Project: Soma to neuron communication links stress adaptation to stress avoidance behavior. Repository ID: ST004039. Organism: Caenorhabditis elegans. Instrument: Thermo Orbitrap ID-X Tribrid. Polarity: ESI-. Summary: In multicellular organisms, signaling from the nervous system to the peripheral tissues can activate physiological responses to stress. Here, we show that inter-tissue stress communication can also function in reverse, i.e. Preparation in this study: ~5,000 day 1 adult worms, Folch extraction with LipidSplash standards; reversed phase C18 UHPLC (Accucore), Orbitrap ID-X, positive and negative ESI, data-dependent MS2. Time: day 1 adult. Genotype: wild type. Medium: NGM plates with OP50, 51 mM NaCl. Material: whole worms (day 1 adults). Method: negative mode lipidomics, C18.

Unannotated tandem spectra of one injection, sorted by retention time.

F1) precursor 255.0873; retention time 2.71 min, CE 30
ProductMz	height
57.034	1.00

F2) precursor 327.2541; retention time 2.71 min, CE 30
ProductMz	height
59.014	0.34
79.035	0.18
231.939	0.18
309.246	0.27
327.256	1.00

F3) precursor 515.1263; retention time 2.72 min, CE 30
ProductMz	height
59.014	0.27
61.988	0.23
75.992	0.16
82.973	0.16
165.011	0.16
177.178	0.15
225.008	0.89
293.070	1.00
370.787	0.19

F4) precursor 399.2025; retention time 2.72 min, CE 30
ProductMz	height
59.014	1.00
100.993	0.30
120.021	0.27
137.836	0.26
173.798	0.29
277.337	0.30
352.220	0.29

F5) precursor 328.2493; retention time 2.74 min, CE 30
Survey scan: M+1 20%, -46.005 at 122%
ProductMz	height
59.014	1.00
101.873	0.38
241.217	0.34
285.713	0.37

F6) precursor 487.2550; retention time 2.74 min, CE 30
ProductMz	height
59.014	0.36
63.962	0.27
83.914	0.17
177.096	1.00
471.865	0.17

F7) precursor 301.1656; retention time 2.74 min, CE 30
ProductMz	height
59.014	0.40
87.009	0.11
301.162	1.00

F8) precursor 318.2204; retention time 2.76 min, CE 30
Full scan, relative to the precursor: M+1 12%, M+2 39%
ProductMz	height
59.014	1.00
182.030	0.21
191.984	0.24
235.975	0.36

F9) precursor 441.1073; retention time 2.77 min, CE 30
ProductMz	height
59.014	0.33
178.170	0.14
225.010	0.16
259.770	0.12
272.105	0.12
285.772	0.15
293.068	0.13
396.300	0.41
423.095	0.16
425.078	1.00

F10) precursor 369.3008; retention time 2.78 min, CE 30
ProductMz	height
59.014	0.33
103.931	0.17
112.142	0.14
313.042	0.17
369.305	1.00

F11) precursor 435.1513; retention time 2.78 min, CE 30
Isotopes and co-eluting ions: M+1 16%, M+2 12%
ProductMz	height
59.014	0.10
113.954	0.01
186.041	0.02
320.927	0.02
351.060	0.03
419.121	0.05
435.151	1.00

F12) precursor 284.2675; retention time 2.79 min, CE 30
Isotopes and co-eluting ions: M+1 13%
ProductMz	height
59.014	0.10
87.009	0.11
165.853	0.10
284.268	1.00

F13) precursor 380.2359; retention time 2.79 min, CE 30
ProductMz	height
50.615	0.06
58.660	0.05
59.014	1.00
94.657	0.05
101.633	0.06

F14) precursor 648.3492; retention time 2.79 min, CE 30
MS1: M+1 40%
ProductMz	height
86.769	0.05
121.350	0.05
141.017	1.00
145.475	0.04
168.723	0.05
389.232	0.04
467.952	0.05

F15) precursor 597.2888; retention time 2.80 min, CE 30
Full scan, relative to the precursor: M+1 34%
ProductMz	height
63.063	1.00
101.364	0.78
273.879	0.98

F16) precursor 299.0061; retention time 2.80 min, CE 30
ProductMz	height
59.014	0.61
113.061	0.35
217.004	1.00

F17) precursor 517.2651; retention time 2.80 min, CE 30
ProductMz	height
59.014	1.00
61.988	0.50
97.066	0.39
293.762	0.36

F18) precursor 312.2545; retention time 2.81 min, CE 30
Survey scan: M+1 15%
ProductMz	height
59.014	1.00
70.030	0.65
161.082	0.27
223.208	0.72
249.224	0.40

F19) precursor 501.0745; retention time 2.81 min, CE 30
ProductMz	height
59.014	0.29
199.171	0.11
284.973	0.58
300.882	0.11
305.248	0.19
305.379	0.10
353.036	0.72
501.075	1.00

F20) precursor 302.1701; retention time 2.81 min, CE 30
ProductMz	height
123.147	0.02
153.139	0.02
217.071	0.03
218.073	0.08
220.207	0.02
286.137	0.05
302.168	1.00

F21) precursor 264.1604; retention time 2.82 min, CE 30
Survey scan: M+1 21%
ProductMz	height
64.042	0.13
82.283	0.13
264.161	1.00

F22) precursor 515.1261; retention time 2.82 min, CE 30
ProductMz	height
59.014	0.41
69.951	0.20
115.041	0.19
213.150	0.25
225.008	1.00
267.903	0.19
293.071	0.96
319.702	0.19
411.174	0.20

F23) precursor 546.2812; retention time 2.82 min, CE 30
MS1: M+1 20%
ProductMz	height
79.136	0.09
87.561	0.09
102.535	0.10
134.390	0.08
222.987	0.10
267.234	1.00
464.278	0.22

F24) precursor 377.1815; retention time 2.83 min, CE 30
ProductMz	height
57.035	0.81
59.014	1.00
96.971	0.57
181.039	0.56
234.051	0.88
269.771	0.66
329.796	0.65

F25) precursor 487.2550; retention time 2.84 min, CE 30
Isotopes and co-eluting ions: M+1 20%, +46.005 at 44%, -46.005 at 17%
ProductMz	height
59.014	0.28
63.962	0.26
177.096	1.00
215.936	0.12

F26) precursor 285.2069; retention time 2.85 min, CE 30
ProductMz	height
59.014	0.61
87.009	0.35
267.197	0.31
285.209	1.00

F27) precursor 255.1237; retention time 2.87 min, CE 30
ProductMz	height
58.902	0.75
61.078	0.87
255.122	1.00

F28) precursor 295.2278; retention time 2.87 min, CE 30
ProductMz	height
114.101	1.00
117.986	0.84

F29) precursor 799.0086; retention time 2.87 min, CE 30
ProductMz	height
109.071	0.66
144.933	0.62
218.986	1.00
470.987	0.77
497.534	0.72

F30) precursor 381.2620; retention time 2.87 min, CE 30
ProductMz	height
59.014	1.00
60.017	0.19
217.004	0.14
299.258	0.38

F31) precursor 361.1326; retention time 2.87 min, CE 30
ProductMz	height
59.014	0.51
301.166	1.00
361.134	0.02

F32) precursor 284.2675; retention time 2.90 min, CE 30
ProductMz	height
59.014	0.12
81.962	0.11
97.064	0.11
107.014	0.10
200.891	0.11
284.269	1.00

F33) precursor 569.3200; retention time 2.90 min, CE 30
ProductMz	height
61.988	1.00
61.992	0.21
91.985	0.19
227.019	0.21

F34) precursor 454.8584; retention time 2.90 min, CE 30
ProductMz	height
55.028	0.05
59.014	0.44
61.988	0.09
78.919	1.00
191.986	0.06
346.668	0.06
436.154	0.10
437.373	0.05

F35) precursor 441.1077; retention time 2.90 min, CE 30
ProductMz	height
59.014	0.25
225.009	0.17
339.230	0.14
357.016	0.24
375.331	0.14
384.806	0.11
396.298	0.67
397.301	0.28
425.078	1.00

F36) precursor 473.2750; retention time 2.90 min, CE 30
ProductMz	height
59.014	1.00
127.076	0.39
171.103	0.57
217.819	0.23

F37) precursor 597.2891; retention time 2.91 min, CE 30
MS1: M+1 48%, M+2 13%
ProductMz	height
96.022	0.87
130.123	0.96
249.184	0.88
344.155	0.93
348.263	1.00

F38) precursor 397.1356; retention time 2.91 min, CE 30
ProductMz	height
78.919	0.16
102.120	0.05
225.007	1.00

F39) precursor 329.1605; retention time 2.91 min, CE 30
ProductMz	height
59.014	1.00
87.009	0.47
143.072	0.30
329.163	0.74

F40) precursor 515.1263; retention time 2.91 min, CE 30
ProductMz	height
59.014	0.32
61.988	0.21
64.946	0.12
213.150	0.23
225.008	0.98
293.070	1.00
308.981	0.13
368.702	0.13

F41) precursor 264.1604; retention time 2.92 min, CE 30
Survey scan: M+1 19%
ProductMz	height
81.932	0.07
165.177	0.08
202.937	0.09
218.048	0.09
264.161	1.00

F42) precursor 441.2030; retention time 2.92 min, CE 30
ProductMz	height
59.014	0.05
128.911	0.04
357.017	0.06
397.304	0.07
425.075	0.28
441.204	1.00

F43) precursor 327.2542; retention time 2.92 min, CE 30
ProductMz	height
59.014	0.24
87.009	0.24
110.114	0.16
138.846	0.14
275.248	0.14
309.244	0.20
327.252	1.00

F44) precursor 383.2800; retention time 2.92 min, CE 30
ProductMz	height
59.014	0.38
61.989	1.00
108.905	0.35

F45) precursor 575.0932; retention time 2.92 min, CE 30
ProductMz	height
103.102	0.18
169.199	0.18
284.974	1.00
353.037	0.47

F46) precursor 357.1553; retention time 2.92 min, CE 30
ProductMz	height
59.014	1.00
74.965	0.25
87.009	0.46
315.355	0.27

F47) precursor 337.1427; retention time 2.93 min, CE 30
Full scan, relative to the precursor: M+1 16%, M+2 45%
ProductMz	height
94.935	0.85
141.982	0.94
166.049	0.88
228.912	0.86
303.370	1.00

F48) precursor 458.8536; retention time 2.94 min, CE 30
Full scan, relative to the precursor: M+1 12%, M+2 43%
ProductMz	height
59.014	0.55
61.988	0.04
64.034	0.03
78.919	0.61
80.917	1.00
255.234	0.05
285.976	0.03

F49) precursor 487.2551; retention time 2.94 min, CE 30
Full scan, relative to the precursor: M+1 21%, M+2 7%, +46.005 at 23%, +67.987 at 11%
ProductMz	height
59.014	0.28
63.962	0.27
80.017	0.10
177.095	1.00
234.286	0.11
262.317	0.12
427.060	0.15

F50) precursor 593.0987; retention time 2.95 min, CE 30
ProductMz	height
91.047	0.36
192.097	0.39
293.249	1.00
299.726	0.38
407.676	0.44
589.513	0.45

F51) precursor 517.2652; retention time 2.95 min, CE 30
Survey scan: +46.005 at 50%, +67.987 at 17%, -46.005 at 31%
ProductMz	height
59.014	1.00
61.988	0.96
77.088	0.49
113.061	0.69
121.029	0.55
215.093	0.60
264.843	0.46

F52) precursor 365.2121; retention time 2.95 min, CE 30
ProductMz	height
59.014	0.14
100.106	0.08
201.025	0.09
305.167	0.10
365.213	1.00

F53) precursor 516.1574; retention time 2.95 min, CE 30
ProductMz	height
56.924	0.40
59.014	0.53
61.988	1.00
69.036	0.34
76.894	0.35
213.151	0.46
225.009	0.44
371.704	0.40
449.161	0.38

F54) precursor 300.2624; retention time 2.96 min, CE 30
ProductMz	height
52.000	0.05
59.014	0.14
71.995	0.05
184.202	0.05
217.072	1.00
285.135	0.58
300.263	0.47

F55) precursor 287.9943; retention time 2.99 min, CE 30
ProductMz	height
59.014	1.00
84.023	0.06
220.135	0.06
227.974	0.19

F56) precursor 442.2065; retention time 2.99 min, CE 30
ProductMz	height
61.988	0.11
76.946	0.07
78.919	0.09
121.030	0.15
262.783	0.07
300.173	0.07
300.313	0.07
314.163	0.08
442.207	1.00

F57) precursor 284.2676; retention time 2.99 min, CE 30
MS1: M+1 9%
ProductMz	height
59.014	0.12
69.956	0.09
77.094	0.08
117.927	0.09
133.831	0.09
269.888	0.08
275.174	0.08
284.268	1.00

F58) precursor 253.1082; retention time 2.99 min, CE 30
ProductMz	height
56.269	0.16
71.522	0.15
209.155	1.00

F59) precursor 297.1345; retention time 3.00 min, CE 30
ProductMz	height
279.231	1.00

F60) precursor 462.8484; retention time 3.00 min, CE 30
ProductMz	height
59.014	0.40
61.988	0.14
80.917	1.00
283.337	0.10
291.231	0.14
292.098	0.09

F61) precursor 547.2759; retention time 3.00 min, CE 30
ProductMz	height
59.013	0.43
61.988	0.56
70.943	0.39
268.237	1.00
370.763	0.48
465.278	0.52

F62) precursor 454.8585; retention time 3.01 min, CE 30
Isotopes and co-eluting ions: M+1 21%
ProductMz	height
51.960	0.04
59.014	0.36
61.988	0.07
78.919	1.00
88.907	0.04

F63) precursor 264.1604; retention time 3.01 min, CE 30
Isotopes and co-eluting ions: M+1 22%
ProductMz	height
84.415	0.08
85.780	0.08
101.834	0.09
151.589	0.11
214.421	0.08
223.706	0.08
248.294	0.10
264.160	1.00

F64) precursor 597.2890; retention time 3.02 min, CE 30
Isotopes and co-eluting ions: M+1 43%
ProductMz	height
81.737	0.74
129.728	0.89
135.873	0.91
161.307	1.00
180.877	0.77
184.602	0.76
582.562	0.76

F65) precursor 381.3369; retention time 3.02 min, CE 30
ProductMz	height
59.014	0.45
190.920	0.08
217.004	0.23
223.075	0.08
223.183	0.09
310.736	0.10
376.666	0.08
381.341	1.00

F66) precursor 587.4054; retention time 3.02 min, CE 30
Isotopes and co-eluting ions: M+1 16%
ProductMz	height
66.027	0.05
69.028	0.08
223.947	0.06
288.293	1.00
375.438	0.06
513.368	0.17

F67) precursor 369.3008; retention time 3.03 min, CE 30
ProductMz	height
59.014	0.33
97.066	0.13
196.921	0.13
197.856	0.12
197.897	0.17
246.819	0.14
351.293	0.17
369.305	1.00

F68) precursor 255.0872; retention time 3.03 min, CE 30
ProductMz	height
173.044	1.00

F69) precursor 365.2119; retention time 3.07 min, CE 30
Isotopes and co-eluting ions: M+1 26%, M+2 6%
ProductMz	height
63.909	0.04
101.126	0.04
102.136	0.04
150.989	0.19
233.012	0.04
322.249	0.04
365.212	1.00

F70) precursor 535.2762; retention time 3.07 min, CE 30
ProductMz	height
61.988	0.16
105.021	0.11
240.243	0.14
268.245	0.11
281.249	1.00

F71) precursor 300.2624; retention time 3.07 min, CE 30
ProductMz	height
56.038	0.16
59.014	0.26
87.009	0.21
127.124	0.17
265.967	0.16
300.261	1.00

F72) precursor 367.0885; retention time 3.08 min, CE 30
ProductMz	height
169.126	0.11
179.039	0.12
351.062	0.15
367.089	1.00

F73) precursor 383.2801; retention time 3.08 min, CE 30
ProductMz	height
59.014	1.00
102.111	0.50
303.189	0.54

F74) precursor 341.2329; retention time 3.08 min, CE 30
ProductMz	height
59.014	0.68
87.009	0.51
257.288	0.54
341.230	1.00
